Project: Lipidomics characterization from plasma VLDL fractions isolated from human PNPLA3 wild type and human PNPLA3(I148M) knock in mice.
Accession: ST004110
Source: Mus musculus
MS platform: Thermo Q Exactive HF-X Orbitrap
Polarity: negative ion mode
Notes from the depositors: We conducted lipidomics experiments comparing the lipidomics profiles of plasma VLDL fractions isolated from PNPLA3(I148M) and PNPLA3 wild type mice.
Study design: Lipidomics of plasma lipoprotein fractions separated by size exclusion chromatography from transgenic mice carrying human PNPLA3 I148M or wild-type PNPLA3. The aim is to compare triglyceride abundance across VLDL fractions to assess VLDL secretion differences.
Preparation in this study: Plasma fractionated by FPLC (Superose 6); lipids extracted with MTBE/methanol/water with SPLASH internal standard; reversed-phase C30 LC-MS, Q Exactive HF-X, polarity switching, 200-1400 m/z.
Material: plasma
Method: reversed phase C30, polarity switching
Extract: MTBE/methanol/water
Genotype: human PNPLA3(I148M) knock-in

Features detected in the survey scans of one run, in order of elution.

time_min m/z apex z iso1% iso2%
20.81 329.1585 1.1e5 - - -
20.81 371.1687 7.2e4 - - -
20.83 498.7853 2.0e5 - - -
20.83 248.9377 1.6e5 - - -
20.83 224.9747 1.3e5 - - -
20.83 367.9072 1.2e5 - - -
20.83 249.2140 9.6e4 - - -
20.83 656.8864 9.5e4 - - -
20.83 250.1602 8.6e4 - - -
20.83 457.1671 8.5e4 - - -
20.83 514.4546 7.6e4 - - -
20.83 442.8948 7.5e4 - - -
20.83 472.9130 5.5e4 - - -
20.84 314.1091 9.6e4 - - -
20.84 262.1237 7.8e4 - - -
20.84 262.9897 7.6e4 - - -
20.85 344.0911 9.2e4 - - -
20.85 458.8951 7.5e4 - - -
20.85 248.8266 7.3e4 - - -
20.85 327.0930 6.8e4 - - -
20.85 505.9032 5.7e4 - - -
20.85 588.8355 5.4e4 - - -
20.87 536.9296 9.1e4 - - -
20.87 396.8918 9.1e4 - - -
20.87 384.0841 6.8e4 - - -
20.88 595.5684 1.3e5 - - -
20.88 482.4665 9.3e4 - - -
20.88 586.8385 7.6e4 - - -
20.88 238.0079 6.0e4 - - -
20.90 737.5827 7.7e4 - - -
20.90 713.6221 5.6e4 - - -
20.91 565.5573 1.9e5 - - -
20.91 594.5922 6.5e4 - - -
20.93 574.8846 8.3e4 - - -
20.93 231.0485 7.8e4 - - -
20.93 426.9512 7.1e4 - - -
20.93 385.1342 6.9e4 - - -
20.94 752.7220 6.8e4 - - -
20.96 428.1019 1.2e5 - - -
20.96 618.8678 9.7e4 - - -
20.96 542.8550 8.7e4 - - -
20.96 604.8513 7.9e4 - - -
20.96 315.0818 7.6e4 - - -
20.96 514.4544 7.2e4 - - -
20.96 247.0941 6.9e4 - - -
20.97 249.0232 9.7e4 - - -
20.97 249.1170 8.9e4 - - -
20.97 622.8615 8.6e4 - - -
20.97 371.1686 8.5e4 - - -
20.97 257.1256 7.8e4 - - -
20.97 264.0950 6.3e4 - - -
20.99 264.9345 1.2e5 - - -
20.99 552.9432 7.2e4 - - -
20.99 203.0206 6.7e4 - - -
20.99 239.1297 6.0e4 - - -
21.00 362.8761 1.2e5 - - -
21.00 227.0282 1.1e5 - - -
21.00 756.9459 9.4e4 - - -
21.00 247.7943 7.5e4 - - -
21.02 838.9488 1.1e5 - - -
21.02 427.1565 9.0e4 - - -
21.02 510.8820 8.0e4 - - -
21.02 300.1318 7.5e4 - - -
21.03 446.9066 1.3e5 - - -
21.03 371.9017 1.3e5 - - -
21.05 568.8922 7.5e4 - - -
21.05 212.9107 5.3e4 - - -
21.06 313.0467 1.5e5 - - -
21.06 236.9299 1.3e5 - - -
21.06 679.6631 8.7e4 - - -
21.08 719.5871 1.0e5 - - -
21.08 365.1351 6.9e4 - - -
21.09 278.1111 1.2e5 - - -
21.09 345.9829 8.9e4 - - -
21.11 262.9897 7.4e4 - - -
21.11 286.0270 6.5e4 - - -
21.12 653.6091 1.0e5 - - -
21.12 566.5605 9.2e4 - - -
21.12 731.6241 8.6e4 - - -
21.12 304.1267 7.8e4 - - -
21.12 482.4667 6.6e4 - - -
21.12 677.6829 5.9e4 - - -
21.14 457.1670 9.8e4 - - -
21.15 709.6468 1.2e5 - - -
21.15 586.8382 1.2e5 - - -
21.15 314.1091 1.1e5 - - -
21.15 458.8951 1.1e5 - - -
21.15 396.8917 1.1e5 - - -
21.15 286.1161 9.6e4 - - -
21.15 585.5367 5.7e4 - - -
21.16 772.9590 2.2e5 - - -
21.16 550.8805 2.0e5 - - -
21.16 656.8865 1.4e5 - - -
21.16 456.8984 1.0e5 - - -
21.16 490.8593 9.1e4 - - -
21.16 536.8854 8.2e4 - - -
21.16 400.1091 8.2e4 - - -
21.16 570.5171 7.6e4 - - -
21.16 779.7512 7.6e4 - - -
21.16 514.4552 7.5e4 - - -
21.18 557.8344 1.5e5 - - -
21.18 399.9603 1.1e5 - - -
21.18 588.8356 1.1e5 - - -
21.18 567.5372 1.0e5 - - -
21.18 663.6674 9.3e4 - - -
21.18 763.6050 8.5e4 - - -
21.18 480.9607 6.8e4 - - -
21.19 294.9537 1.5e5 - - -
21.19 852.9650 1.4e5 - - -
21.19 204.9701 1.0e5 - - -
21.19 344.0910 9.8e4 - - -
21.19 346.9976 8.8e4 - - -
21.19 622.6242 8.6e4 - - -
21.19 239.1293 8.3e4 - - -
21.19 333.9385 7.8e4 - - -
21.19 496.4832 7.5e4 - - -
21.19 474.9335 6.5e4 - - -
21.19 470.9136 6.1e4 - - -
21.19 259.1052 5.8e4 - - -
21.21 342.0535 1.3e5 - - -
21.21 397.3691 1.1e5 - - -
21.21 467.9485 1.0e5 - - -
21.21 212.9878 9.4e4 - - -
21.21 372.1268 8.4e4 - - -
21.22 257.1258 1.1e5 - - -
21.22 317.9657 9.3e4 - - -
21.22 553.5033 9.0e4 - - -
21.22 244.1068 8.8e4 - - -
21.22 710.6500 8.3e4 - - -
21.22 249.1497 8.3e4 - - -
21.24 248.7302 1.7e5 - - -
21.24 580.5772 9.6e4 - - -
21.24 439.8894 9.5e4 - - -
21.24 276.1037 8.7e4 - - -
21.24 357.0776 8.0e4 - - -
21.24 274.9769 7.4e4 - - -
21.24 208.0725 7.4e4 - - -
21.24 208.0495 6.6e4 - - -
21.24 356.9787 5.6e4 - - -
21.25 540.8586 1.7e5 - - -
21.25 736.5866 1.2e5 - - -
21.25 507.8770 7.7e4 - - -
21.27 690.9558 1.9e5 - - -
21.27 484.9554 1.5e5 - - -
21.27 854.9619 9.2e4 - - -
21.27 608.6083 8.6e4 - - -
21.27 598.5481 7.8e4 - - -
21.27 594.9641 7.2e4 - - -
21.28 470.9393 2.1e5 - - -
21.28 593.5888 1.8e5 - - -
21.28 248.8290 1.1e5 - - -
21.28 249.1207 1.1e5 - - -
21.28 247.7944 9.2e4 - - -
21.28 743.5955 8.6e4 - - -
21.28 237.0877 7.9e4 - - -
21.28 780.7519 7.4e4 - - -
21.28 572.8223 6.9e4 - - -
21.28 228.9054 5.2e4 - - -
21.29 798.6062 1.2e5 - - -
21.29 466.9449 1.0e5 - - -
21.29 506.8726 1.0e5 - - -
21.29 249.0230 9.7e4 - - -
21.29 542.8556 9.1e4 - - -
21.29 508.8941 8.5e4 - - -
21.29 763.6062 7.2e4 - - -
21.29 231.0486 7.0e4 - - -
21.31 315.0819 9.4e4 - - -
21.31 793.6297 8.7e4 - - -
21.31 229.1079 8.4e4 - - -
21.31 538.9271 7.1e4 - - -
21.32 375.1643 8.8e4 - - -
21.32 514.8938 7.8e4 - - -
21.32 255.1096 7.7e4 - - -
21.32 529.4725 6.2e4 - - -
21.34 371.1688 8.0e4 - - -
21.34 835.8137 7.8e4 - - -
21.34 497.4404 7.7e4 - - -
21.34 383.1190 6.2e4 - - -
21.36 525.4713 9.0e4 - - -
21.36 212.9106 8.8e4 - - -
21.36 372.1269 8.3e4 - - -
21.36 486.9523 7.8e4 - - -
21.36 300.9762 7.8e4 - - -
21.36 702.5885 7.6e4 - - -
21.37 584.9067 1.0e5 - - -
21.37 278.1111 8.9e4 - - -
21.37 536.9292 7.8e4 - - -
21.37 468.4510 6.7e4 - - -
21.38 649.6516 1.3e5 - - -
21.38 361.1486 8.6e4 - - -
21.38 213.0991 8.0e4 - - -
21.38 345.9830 7.3e4 - - -
21.38 622.8623 7.1e4 - - -
21.38 752.7218 6.4e4 - - -
21.40 384.0839 8.6e4 - - -
21.40 247.0941 8.1e4 - - -
21.40 807.7812 7.5e4 - - -
21.41 710.6506 8.7e4 - - -
21.41 248.8259 8.1e4 - - -
21.41 427.1566 5.7e4 - - -
21.43 570.8908 1.3e5 - - -
21.43 581.5321 8.2e4 - - -
21.43 426.9511 7.2e4 - - -
21.43 680.6654 6.7e4 - - -
21.44 756.9451 8.0e4 - - -
21.44 341.1589 6.2e4 - - -
21.46 798.6074 1.2e5 - - -
21.46 262.1236 8.0e4 - - -
21.46 400.1086 6.1e4 - - -
21.49 257.9396 1.1e5 - - -
21.49 250.1604 9.4e4 - - -
21.49 574.8851 8.0e4 - - -
21.50 307.1095 7.9e4 - - -
21.50 735.7254 7.0e4 - - -
21.53 663.6675 8.5e4 - - -
21.53 446.9061 7.6e4 - - -
21.53 285.9677 6.8e4 - - -
21.55 539.5057 1.1e5 - - -
21.55 385.1347 7.1e4 - - -
21.55 636.6397 6.6e4 - - -
21.56 224.9778 1.6e5 - - -
21.56 743.5959 1.1e5 - - -
21.56 266.9104 1.1e5 - - -
21.56 586.9035 1.0e5 - - -
21.56 384.0838 8.9e4 - - -
21.56 713.6224 7.1e4 - - -
21.56 864.8473 6.4e4 - - -
21.58 620.8648 1.3e5 - - -
21.58 568.8923 9.7e4 - - -
21.58 1029.8751 7.6e4 - - -
21.58 580.5768 7.0e4 - - -
21.58 652.6347 6.9e4 - - -
21.58 608.8463 6.6e4 - - -
21.59 348.8702 2.0e5 - - -
21.59 331.1129 9.0e4 - - -
21.59 208.0727 8.1e4 - - -
21.59 301.5241 7.3e4 - - -
21.59 341.1084 6.9e4 - - -
21.59 396.8916 5.6e4 - - -
21.60 229.9373 8.1e4 - - -
21.60 494.8532 7.7e4 - - -
21.62 492.8563 1.3e5 - - -
21.62 472.9361 1.3e5 - - -
21.62 342.0535 1.1e5 - - -
21.62 472.9117 7.8e4 - - -
21.62 361.1487 7.3e4 - - -
21.63 500.9067 1.3e5 - - -
21.63 586.8381 1.1e5 - - -
21.63 548.8829 7.2e4 - - -
21.65 246.1213 6.6e4 - - -
21.65 400.1087 6.5e4 - - -
21.66 466.9448 1.0e5 - - -
21.66 442.8949 1.0e5 - - -
21.66 467.9481 9.7e4 - - -
21.66 262.9898 8.9e4 - - -
21.66 390.8710 8.6e4 - - -
21.66 421.9431 7.5e4 - - -
21.66 535.9362 7.0e4 - - -
21.66 613.5678 6.2e4 - - -
21.68 588.8357 1.1e5 - - -
21.68 737.5820 9.4e4 - - -
21.68 542.8551 8.7e4 - - -
21.68 375.1645 8.2e4 - - -
21.69 287.0696 1.4e5 - - -
21.69 231.0485 1.1e5 - - -
21.69 429.1364 8.0e4 - - -
21.69 536.9284 6.1e4 - - -
21.71 656.8860 1.1e5 - - -
21.71 249.1499 1.1e5 - - -
21.71 525.4713 9.7e4 - - -
21.71 756.9466 8.6e4 - - -
21.71 460.8920 8.3e4 - - -
21.71 249.2196 8.2e4 - - -
21.71 212.9105 7.8e4 - - -
21.72 458.8950 1.1e5 - - -
21.72 702.5890 9.6e4 - - -
21.72 229.9159 6.9e4 - - -
21.72 510.4980 6.0e4 - - -
21.75 348.8700 1.4e5 - - -
21.75 598.5489 1.0e5 - - -
21.75 213.0991 8.6e4 - - -
21.75 239.1294 6.4e4 - - -
21.75 371.1686 6.2e4 - - -
21.76 508.8933 8.1e4 - - -
21.76 255.1097 6.7e4 - - -
21.78 317.9658 1.2e5 - - -
21.78 247.7943 8.0e4 - - -
21.78 219.0985 6.3e4 - - -
21.78 276.1040 5.8e4 - - -
21.79 278.1110 1.1e5 - - -
21.79 225.8971 8.4e4 - - -
21.79 618.8679 7.9e4 - - -
21.79 264.0953 6.5e4 - - -
21.79 323.0363 6.4e4 - - -
21.81 257.9396 1.2e5 - - -
21.81 763.6068 6.8e4 - - -
21.82 707.6938 1.2e5 - - -
21.82 269.1402 9.7e4 - - -
21.82 294.9536 9.3e4 - - -
21.82 626.5807 9.3e4 - - -
21.82 490.8590 7.9e4 - - -
21.82 203.0207 7.7e4 - - -
21.82 471.1463 6.5e4 - - -
21.84 556.8716 1.0e5 - - -
21.84 719.5865 8.9e4 - - -
21.84 594.5922 8.4e4 - - -
21.84 241.1445 6.7e4 - - -
21.85 208.0726 8.7e4 - - -
21.85 506.8731 8.1e4 - - -
21.87 250.1604 9.0e4 - - -
21.87 315.1035 9.0e4 - - -
21.87 492.8562 8.2e4 - - -
21.88 522.9123 8.3e4 - - -
21.90 346.8723 2.2e5 - - -
21.90 486.9522 7.8e4 - - -
21.90 439.8892 7.4e4 - - -
21.90 636.6392 7.3e4 - - -
21.90 508.8938 6.6e4 - - -
21.90 622.6239 6.4e4 - - -
21.91 262.0752 1.8e5 - - -
21.91 486.4239 1.3e5 - - -
21.91 241.0946 1.2e5 - - -
21.91 468.4511 9.6e4 - - -
21.91 793.6300 8.6e4 - - -
21.91 286.1163 8.0e4 - - -
21.91 652.6339 7.0e4 - - -
21.91 285.9677 6.7e4 - - -
21.91 228.9805 5.4e4 - - -
21.93 607.6046 1.8e5 - - -
21.93 329.1588 1.2e5 - - -
21.93 584.9068 8.5e4 - - -
21.93 399.1507 7.6e4 - - -
21.93 604.8509 7.5e4 - - -
21.93 341.1583 5.6e4 - - -
21.94 307.1093 6.9e4 - - -
21.95 257.1257 1.0e5 - - -
21.95 248.8301 1.0e5 - - -
21.95 384.0837 9.7e4 - - -
21.95 756.9449 9.0e4 - - -
21.95 230.0415 8.8e4 - - -
21.97 224.9720 1.0e5 - - -
21.97 315.1429 9.7e4 - - -
21.97 557.5039 9.6e4 - - -
21.97 442.8948 9.3e4 - - -
21.97 588.8359 8.5e4 - - -
21.97 362.9413 6.5e4 - - -
21.97 641.5983 6.2e4 - - -
21.98 838.9492 1.1e5 - - -
21.98 375.1641 1.1e5 - - -
21.98 594.9638 1.0e5 - - -
21.98 536.9293 8.6e4 - - -
21.98 245.9890 8.1e4 - - -
21.98 496.4826 6.3e4 - - -
21.98 480.9601 5.3e4 - - -
22.00 278.1110 9.4e4 - - -
22.00 485.1620 8.8e4 - - -
22.00 864.8475 8.6e4 - - -
22.00 1029.8717 8.4e4 - - -
22.00 594.5917 7.5e4 - - -
22.00 544.9672 7.2e4 - - -
22.01 482.4665 8.6e4 - - -
22.01 361.1485 7.5e4 - - -
22.01 258.1212 7.0e4 - - -
22.03 763.6060 8.0e4 - - -
22.03 213.0992 7.1e4 - - -
22.04 249.2136 1.3e5 - - -
22.04 852.9649 9.0e4 - - -
22.04 356.9807 7.7e4 - - -
22.04 255.1099 7.1e4 - - -
22.06 249.0231 1.3e5 - - -
22.06 262.9896 8.9e4 - - -
22.06 227.0928 7.6e4 - - -
22.07 428.1018 1.2e5 - - -
22.07 247.0941 1.0e5 - - -
22.07 522.9117 8.2e4 - - -
22.10 285.9674 8.4e4 - - -
22.10 229.9374 8.1e4 - - -
22.10 470.9133 6.5e4 - - -
22.12 719.5878 1.1e5 - - -
22.12 371.9016 1.0e5 - - -
22.12 467.9482 9.6e4 - - -
22.12 442.8947 9.5e4 - - -
22.12 333.9387 9.1e4 - - -
22.12 227.0281 8.6e4 - - -
22.12 439.8896 8.5e4 - - -
22.12 508.8938 7.8e4 - - -
22.12 652.6342 7.6e4 - - -
22.13 737.5826 1.0e5 - - -
22.13 702.5883 1.0e5 - - -
22.13 212.9878 6.7e4 - - -
22.14 249.0145 1.2e5 - - -
22.14 598.5487 1.1e5 - - -
22.14 892.8783 1.0e5 - - -
22.16 836.8150 1.2e5 - - -
22.16 542.8557 9.1e4 - - -
22.16 246.1212 7.5e4 - - -
22.16 460.8918 7.4e4 - - -
22.17 243.0603 1.2e5 - - -
22.17 570.8910 1.1e5 - - -
22.17 456.8979 1.1e5 - - -
